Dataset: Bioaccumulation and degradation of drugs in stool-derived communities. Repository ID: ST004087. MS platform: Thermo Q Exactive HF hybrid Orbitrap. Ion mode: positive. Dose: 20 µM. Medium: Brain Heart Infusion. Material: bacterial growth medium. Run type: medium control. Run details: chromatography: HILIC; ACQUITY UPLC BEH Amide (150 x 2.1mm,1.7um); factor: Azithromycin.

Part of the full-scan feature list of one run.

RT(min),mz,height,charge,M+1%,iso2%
2.05,417.2497,3.6e5,-,-,-
2.06,378.2389,3.1e6,1,23,-
2.06,232.1181,1.3e6,-,-,-
2.06,496.3236,8.7e5,-,-,-
2.06,303.1337,8.4e5,-,-,-
2.06,158.0812,7.0e5,-,-,-
2.06,126.0775,6.7e5,-,-,-
2.06,385.2081,4.1e5,-,-,-
2.06,436.2920,3.7e5,-,-,-
2.06,225.1598,3.7e5,-,-,-
2.06,98.8298,3.4e5,-,-,-
2.06,400.2918,3.4e5,-,-,-
2.06,131.1180,1.9e6,-,-,-
2.06,498.3283,1.7e6,-,-,-
2.06,249.0904,1.4e6,-,-,-
2.06,445.2445,1.2e6,2,55,-
2.06,213.1234,1.1e6,-,-,-
2.06,415.2921,6.5e5,-,-,-
2.06,228.0978,6.1e5,-,-,-
2.06,678.4192,5.2e5,-,-,-
2.06,150.0584,5.0e5,-,-,-
2.07,194.0924,4.4e6,-,-,-
2.07,211.1441,2.7e6,-,-,-
2.07,140.0706,2.7e6,-,-,-
2.07,268.1290,2.5e6,-,-,-
2.07,192.0870,1.5e6,-,-,-
2.07,174.1237,1.4e6,-,-,-
2.07,155.1178,1.1e6,-,-,-
2.07,239.0848,9.7e5,-,-,-
2.07,101.0712,7.4e5,-,-,-
2.07,185.1284,7.0e5,-,-,-
2.07,329.2263,5.0e5,-,-,-
2.07,684.3714,4.6e5,-,-,-
2.07,355.1865,4.0e5,-,-,-
2.07,243.0798,3.9e5,-,-,-
2.07,337.2240,3.7e5,-,-,-
2.08,171.1127,2.9e6,-,-,-
2.08,113.0711,1.6e6,-,-,-
2.08,210.1125,1.3e6,-,-,-
2.08,282.1921,8.5e5,-,-,-
2.08,273.1265,1.3e6,-,-,-
2.09,94.0647,3.8e6,-,-,-
2.09,83.2782,3.7e6,-,-,-
2.09,94.0666,3.2e6,-,-,-
2.09,314.0921,2.9e6,-,-,-
2.09,83.2798,2.5e6,-,-,-
2.09,373.2341,2.4e6,-,-,-
2.09,591.4208,2.3e6,-,-,-
2.09,83.3898,1.5e6,-,-,-
2.10,318.1807,4.7e6,-,-,-
2.10,636.3388,4.0e6,1,39,-
2.10,310.2127,3.1e6,-,-,-
2.10,377.3051,2.7e6,-,-,-
2.10,187.3759,1.7e6,-,-,-
2.10,373.7303,1.2e6,-,-,-
2.11,230.1133,4.8e6,-,-,-
2.11,241.1547,4.7e6,-,-,-
2.11,132.1131,4.0e6,-,-,-
2.11,485.3446,3.0e6,-,-,-
2.11,564.3509,2.8e6,-,-,-
2.11,215.1391,1.2e6,-,-,-
2.12,661.4030,4.8e6,1,56,-
2.12,269.0882,3.2e6,-,-,-
2.12,407.2388,3.1e6,-,-,-
2.12,110.0716,2.5e6,-,-,-
2.12,443.2501,1.9e6,-,-,-
2.12,256.2021,1.2e6,-,-,-
2.12,576.3499,1.0e6,-,-,-
2.12,673.3188,9.9e5,-,-,-
2.12,199.1440,8.2e5,-,-,-
2.12,231.1164,2.7e6,-,-,-
2.12,503.1998,2.1e6,-,-,-
2.12,562.3350,2.0e6,-,-,-
2.12,282.1924,1.3e6,-,-,-
2.12,449.2743,9.1e5,-,-,-
2.12,694.4130,8.6e5,-,-,-
2.12,447.2601,8.3e5,-,-,-
2.12,81.0174,7.4e5,-,-,-
2.12,104.0709,5.1e5,-,-,-
2.13,238.1914,2.6e6,-,-,-
2.13,735.4996,1.9e6,-,-,-
2.13,271.1650,1.1e6,-,-,-
2.13,150.0774,9.6e5,-,-,-
2.13,790.4128,9.2e5,-,-,-
2.13,125.0711,8.8e5,-,-,-
2.13,544.3136,7.1e5,-,-,-
2.13,314.1789,6.3e5,-,-,-
2.13,128.0707,4.1e5,-,-,-
2.14,357.2285,3.3e6,1,23,-
2.14,195.1605,2.8e6,-,-,-
2.14,169.0971,2.4e6,-,-,-
2.14,390.2668,1.5e6,2,46,-
2.14,344.1817,1.4e6,-,-,-
2.14,649.3318,1.2e6,1,26,-
2.14,350.2071,6.1e5,-,-,-
2.14,282.1814,4.5e5,-,-,-
2.14,140.0898,4.2e6,-,-,-
2.14,304.1767,3.5e6,-,-,-
2.14,324.1454,3.1e6,1,11,-
2.14,207.1130,1.3e6,-,-,-
2.14,180.1594,1.1e6,-,-,-
2.14,67.5474,6.2e5,-,-,-
2.14,273.1449,6.1e5,-,-,-
2.14,137.0710,5.2e5,-,-,-
2.14,67.5485,4.2e5,-,-,-
2.15,224.1757,2.6e6,-,-,-
2.15,297.1268,2.2e6,-,-,-
2.15,183.1128,1.9e6,-,-,-
2.15,528.2485,1.6e6,-,-,-
2.15,754.4497,7.6e5,-,-,-
2.15,118.0977,6.8e5,-,-,-
2.15,172.0969,6.3e5,-,-,-
2.15,102.0916,6.3e5,-,-,-
2.15,271.1893,6.0e5,-,-,-
2.15,176.0818,5.3e5,-,-,-
2.15,98.0715,4.8e5,-,-,-
2.15,396.2243,4.5e5,-,-,-
2.15,415.2917,4.0e5,-,-,-
2.15,512.3441,3.5e5,-,-,-
2.15,180.9898,3.3e5,-,-,-
2.16,294.1673,1.4e6,-,-,-
2.16,242.1133,1.2e6,-,-,-
2.16,202.1549,9.6e5,-,-,-
2.16,214.1071,9.6e5,-,-,-
2.16,479.2865,8.3e5,-,-,-
2.16,680.3982,7.1e5,-,-,-
2.16,346.1609,6.7e5,-,-,-
2.16,164.1363,6.4e5,-,-,-
2.16,83.0608,5.1e5,-,-,-
2.16,235.0892,4.2e5,-,-,-
2.16,269.1497,3.8e5,-,-,-
2.16,229.0971,4.8e6,1,18,-
2.16,361.2460,4.3e6,2,41,-
2.16,725.3983,3.0e6,-,-,-
2.16,83.0496,2.9e6,-,-,-
2.16,293.1721,2.7e6,-,-,-
2.16,257.1008,2.2e6,-,-,-
2.16,110.0715,1.8e6,-,-,-
2.16,329.2266,1.7e6,-,-,-
2.16,335.0436,1.2e6,-,-,-
2.16,117.1024,1.1e6,-,-,-
2.16,76.0762,1.1e6,-,-,-
2.16,127.0755,1.0e6,-,-,-
2.16,550.3354,1.0e6,-,-,-
2.16,273.0745,8.9e5,-,-,-
2.16,513.2684,8.8e5,-,-,-
2.16,130.0864,7.0e5,-,-,-
2.16,235.1486,6.8e5,-,-,-
2.16,207.1238,6.7e5,-,-,-
2.16,673.4031,5.6e5,-,-,-
2.16,141.0006,5.1e5,-,-,-
2.16,497.3447,5.0e5,-,-,-
2.16,223.1443,4.9e5,-,-,-
2.16,253.1184,4.9e5,-,-,-
2.16,157.1335,4.6e5,-,-,-
2.16,236.1880,4.6e5,-,-,-
2.16,473.2760,4.0e5,-,-,-
2.16,113.9639,3.3e5,-,-,-
2.17,721.4847,3.9e6,1,39,-
2.17,563.3904,3.4e6,1,31,-
2.17,383.2590,3.0e6,2,54,-
2.17,235.0504,2.8e6,-,-,-
2.17,524.3443,2.6e6,1,26,-
2.17,549.3400,9.3e5,-,-,-
2.17,374.2761,7.4e5,-,-,-
2.17,224.1506,5.2e5,-,-,-
2.17,171.1128,5.0e5,-,-,-
2.17,529.2423,4.4e5,-,-,-
2.17,271.1403,4.3e5,-,-,-
2.17,122.0966,3.8e5,-,-,-
2.17,255.1337,3.7e5,-,-,-
2.17,220.1082,3.4e5,-,-,-
2.17,425.2759,3.3e5,-,-,-
2.18,195.1129,4.6e6,1,12,-
2.18,631.3200,2.6e6,-,-,-
2.18,386.1683,2.3e6,-,-,-
2.18,422.2400,9.6e5,-,-,-
2.18,158.0965,7.8e5,-,-,-
2.18,401.2759,6.5e5,-,-,-
2.18,732.4649,5.8e5,-,-,-
2.18,170.0812,5.8e5,-,-,-
2.18,253.1544,5.0e5,-,-,-
2.18,498.3284,4.4e5,-,-,-
2.18,210.1236,4.2e5,-,-,-
2.18,414.1873,3.5e5,-,-,-
2.18,728.4344,3.5e5,-,-,-
2.19,393.2358,3.4e6,-,-,-
2.19,221.1034,2.5e6,-,-,-
2.19,581.3659,1.7e6,1,30,-
2.19,173.1284,1.4e6,-,-,-
2.19,384.2670,1.3e6,-,-,-
2.19,225.1598,1.3e6,-,-,-
2.19,282.1563,1.2e6,-,-,-
2.19,657.3971,1.1e6,-,-,-
2.19,433.2448,9.8e5,-,-,-
2.19,724.4009,5.6e5,-,-,-
2.19,436.2191,5.1e5,-,-,-
2.19,791.4160,3.5e5,-,-,-
2.19,553.2990,3.5e5,-,-,-
2.19,789.4031,3.3e5,-,-,-
